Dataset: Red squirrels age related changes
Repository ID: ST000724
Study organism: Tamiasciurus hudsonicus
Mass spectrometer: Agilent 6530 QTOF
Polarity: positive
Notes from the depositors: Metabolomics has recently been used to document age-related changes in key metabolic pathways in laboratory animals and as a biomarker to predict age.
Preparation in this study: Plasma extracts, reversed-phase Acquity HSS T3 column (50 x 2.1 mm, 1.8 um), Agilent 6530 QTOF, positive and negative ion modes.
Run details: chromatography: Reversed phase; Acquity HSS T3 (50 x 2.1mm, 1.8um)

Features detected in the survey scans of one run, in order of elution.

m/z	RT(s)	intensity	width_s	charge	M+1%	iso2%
642.574	1593	3.1e3	4	1	49	-
823.650	1593	3.0e3	12	-	-	-
822.648	1594	4.3e3	17	2	53	-
780.582	1594	3.7e3	7	-	-	-
819.653	1596	4.0e3	8	2	88	-
832.654	1597	1.2e4	7	2	109	-
841.642	1597	3.9e3	7	2	98	-
851.661	1597	3.1e3	4	-	-	-
435.306	1597	1.4e4	7	2	58	-
436.305	1597	7.9e3	8	2	49	-
434.306	1597	3.7e3	8	2	64	-
436.303	1598	6.7e3	6	2	58	-
431.804	1598	3.9e3	7	2	69	-
898.630	1598	3.4e3	5	-	-	-
908.607	1598	1.5e4	10	-	-	-
897.639	1598	4.6e3	5	-	-	-
838.139	1598	3.1e3	4	1	71	38
909.608	1600	1.1e4	8	1	46	-
870.638	1602	5.3e3	6	1	68	-
848.659	1603	5.5e3	15	1	68	-
820.665	1603	9.1e3	7	1	54	-
893.715	1603	8.2e3	9	-	-	-
904.803	1603	6.1e3	5	-	-	-
182.971	1603	5.1e3	15	-	-	-
928.752	1603	3.8e3	16	-	-	-
413.276	1604	3.7e3	4	-	-	-
668.595	1604	1.4e4	6	-	-	-
669.581	1604	1.1e4	5	-	-	-
959.747	1604	3.3e3	14	-	-	-
799.673	1604	3.2e3	11	-	-	-
935.741	1604	3.2e3	10	-	-	-
932.783	1604	3.2e3	5	-	-	-
897.725	1604	3.1e3	3	-	-	-
883.764	1605	1.7e4	74	-	-	-
901.726	1605	1.0e4	36	-	-	-
927.748	1605	4.8e3	26	-	-	-
646.614	1605	3.9e3	6	1	58	20
799.680	1605	3.5e3	5	-	-	-
894.720	1606	4.8e3	8	-	-	-
612.557	1606	2.0e4	6	1	39	12
